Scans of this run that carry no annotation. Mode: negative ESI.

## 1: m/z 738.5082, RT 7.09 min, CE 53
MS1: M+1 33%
78.9594 85
91.9728 100
173.9170 33
512.3834 31

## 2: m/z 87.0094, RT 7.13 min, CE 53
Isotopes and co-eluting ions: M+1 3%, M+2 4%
68.8964 25
74.5556 27
74.6609 26
87.0093 100

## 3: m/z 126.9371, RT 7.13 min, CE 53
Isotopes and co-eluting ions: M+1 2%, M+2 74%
67.0412 34
82.9468 100
83.4209 35
90.7387 33
91.9724 72
99.2257 35
106.7179 35

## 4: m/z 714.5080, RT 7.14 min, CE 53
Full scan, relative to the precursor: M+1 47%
78.9596 100
80.8797 24
87.9212 26
131.0067 24
187.0984 28
255.2351 37
280.2373 28
352.2117 28
486.5289 29
583.6170 29

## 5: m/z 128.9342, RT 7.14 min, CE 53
74.4581 86
92.3056 97
109.0561 100

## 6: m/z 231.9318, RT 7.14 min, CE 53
61.1357 51
99.9268 100
102.2019 57
104.7861 54
108.3178 58
178.5843 63
208.6305 66

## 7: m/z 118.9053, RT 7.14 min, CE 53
53.3240 59
53.4845 72
53.6167 54
66.6338 57
67.4374 61
72.9935 100
75.1541 60
91.9758 63
111.5134 68

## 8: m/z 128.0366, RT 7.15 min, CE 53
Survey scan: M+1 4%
50.9274 27
53.7740 27
62.4175 35
82.7515 31
128.0366 100

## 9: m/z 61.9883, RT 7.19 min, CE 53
61.9883 100

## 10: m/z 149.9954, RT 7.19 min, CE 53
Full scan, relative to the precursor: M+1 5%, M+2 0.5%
54.1830 81
71.2252 81
75.8572 72
93.3052 70
106.0058 91
149.9956 100

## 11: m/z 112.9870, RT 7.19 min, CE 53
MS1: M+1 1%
62.9780 13
68.9957 100
102.0679 14
110.9309 15

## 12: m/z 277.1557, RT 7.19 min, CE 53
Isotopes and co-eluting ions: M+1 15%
119.1404 25
130.0891 47
141.0025 29
195.1785 24
277.1561 100

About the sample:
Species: Rattus norvegicus
MS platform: Thermo Q Exactive Orbitrap
Time: 3 weeks treatment
Health: control (group housed)
Treatment: vehicle (saline)
Material: serum
Sample: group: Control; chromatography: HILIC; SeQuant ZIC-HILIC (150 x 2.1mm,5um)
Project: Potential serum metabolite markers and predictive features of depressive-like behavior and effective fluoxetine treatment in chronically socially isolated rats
